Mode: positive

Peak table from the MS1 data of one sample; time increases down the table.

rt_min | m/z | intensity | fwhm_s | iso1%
1.95 | 236.986 | 3.0e3 | 3 | -
1.96 | 257.975 | 1.3e4 | 3 | -
1.96 | 459.600 | 3.6e3 | 2 | -
1.96 | 478.573 | 2.1e3 | 2 | 49
1.96 | 259.974 | 2.1e3 | 3 | -
1.96 | 240.102 | 3.9e3 | 2 | -
1.97 | 250.093 | 9.6e3 | 1 | 13
1.97 | 262.083 | 2.7e3 | 2 | -
1.97 | 302.930 | 1.9e3 | 5 | -
1.97 | 488.235 | 1.5e4 | 2 | 21
1.97 | 173.078 | 2.5e3 | 5 | -
1.97 | 307.907 | 2.0e3 | 6 | -
1.97 | 215.921 | 1.9e3 | 7 | -
1.98 | 574.129 | 7.2e3 | 2 | -
1.98 | 346.964 | 4.4e3 | 2 | 30
1.98 | 306.542 | 3.5e3 | 2 | 29
1.98 | 347.214 | 3.3e3 | 2 | -
1.98 | 307.934 | 2.0e3 | 4 | -
1.98 | 590.123 | 3.4e3 | 2 | 24
1.98 | 252.107 | 2.1e3 | 2 | -
1.98 | 460.094 | 1.9e3 | 3 | 36
2.00 | 252.110 | 2.7e3 | 4 | -
2.00 | 275.983 | 2.4e3 | 2 | -
2.01 | 364.874 | 4.1e3 | 2 | 67
2.02 | 188.920 | 8.7e3 | 1 | -
2.02 | 280.099 | 8.2e3 | 1 | -
2.02 | 491.829 | 6.5e3 | 1 | -
2.02 | 231.907 | 6.2e3 | 9 | -
2.02 | 350.836 | 6.1e3 | 2 | -
2.02 | 77.039 | 5.8e3 | 2 | -
2.02 | 368.846 | 5.6e3 | 1 | -
2.02 | 100.112 | 4.6e3 | 1 | -
2.02 | 461.807 | 2.9e3 | 2 | 15
2.02 | 229.143 | 2.2e3 | 4 | -
2.02 | 257.975 | 1.4e4 | 3 | -
2.02 | 182.985 | 4.5e3 | 120 | -
2.02 | 236.986 | 3.5e3 | 4 | -
2.03 | 218.974 | 3.1e3 | 4 | -
2.03 | 256.951 | 1.9e3 | 2 | -
2.04 | 272.933 | 6.9e3 | 4 | -
2.04 | 216.089 | 2.4e3 | 4 | -
2.04 | 348.102 | 2.2e3 | 2 | -
2.04 | 420.905 | 1.9e3 | 11 | -
2.05 | 216.086 | 2.4e3 | 3 | -
2.06 | 472.240 | 7.7e3 | 2 | -
2.06 | 258.130 | 2.4e3 | 5 | -
2.06 | 255.598 | 2.0e3 | 2 | -
2.06 | 247.952 | 1.9e3 | 18 | -
2.06 | 165.046 | 4.2e3 | 21 | 21
2.06 | 145.000 | 4.1e3 | 14 | -
2.08 | 241.999 | 2.9e3 | 3 | -
2.08 | 257.979 | 1.4e4 | 32 | -
2.08 | 282.903 | 3.3e3 | 2 | -
2.09 | 218.977 | 2.8e3 | 6 | -
2.09 | 279.910 | 1.9e3 | 18 | -
2.09 | 282.907 | 3.6e3 | 3 | -
2.10 | 173.929 | 2.8e3 | 93 | -
2.10 | 146.979 | 2.5e3 | 3 | -
2.11 | 339.073 | 2.0e3 | 3 | -
2.11 | 195.122 | 1.3e4 | 2 | -
2.11 | 233.077 | 9.4e3 | 2 | -
2.11 | 217.369 | 8.6e3 | 1 | -
2.11 | 219.108 | 7.5e3 | 2 | -
2.11 | 201.131 | 7.4e3 | 2 | -
2.11 | 259.977 | 2.0e3 | 5 | -
2.11 | 117.038 | 1.9e3 | 2 | -
2.11 | 133.084 | 1.9e3 | 3 | -
2.13 | 274.965 | 4.5e3 | 2 | -
2.13 | 394.856 | 1.9e3 | 5 | -
2.13 | 186.033 | 3.1e3 | 5 | -
2.14 | 241.995 | 2.8e3 | 3 | -
2.15 | 384.116 | 3.4e3 | 3 | -
2.16 | 256.954 | 2.5e3 | 14 | -
2.17 | 216.089 | 2.3e3 | 8 | -
2.17 | 231.907 | 5.2e3 | 11 | -
2.17 | 431.533 | 3.3e3 | 2 | 68
2.17 | 236.992 | 3.3e3 | 8 | -
2.17 | 218.974 | 2.7e3 | 5 | -
2.17 | 157.083 | 2.4e3 | 3 | -
2.18 | 247.952 | 1.9e3 | 6 | -
2.18 | 357.082 | 2.0e3 | 3 | 26
2.19 | 272.933 | 8.4e3 | 5 | -
2.20 | 207.111 | 1.5e4 | 2 | 11
2.20 | 169.976 | 2.4e3 | 76 | -
2.20 | 201.043 | 6.6e3 | 2 | -
2.20 | 260.925 | 2.5e3 | 15 | -
2.20 | 98.535 | 2.5e3 | 2 | -
2.21 | 202.014 | 8.0e3 | 130 | -
2.22 | 241.999 | 3.1e3 | 10 | -
2.22 | 245.917 | 2.3e3 | 11 | -
2.23 | 417.244 | 1.3e4 | 2 | 19
2.23 | 233.159 | 9.4e3 | 2 | -
2.23 | 236.070 | 5.7e3 | 2 | -
2.23 | 275.111 | 2.4e3 | 2 | -
2.23 | 173.080 | 2.1e3 | 3 | -
2.23 | 282.903 | 3.8e3 | 8 | -
2.23 | 218.977 | 2.8e3 | 4 | -
2.24 | 365.211 | 3.2e3 | 2 | 32
2.24 | 236.986 | 3.1e3 | 3 | -
2.24 | 219.899 | 2.0e3 | 13 | -
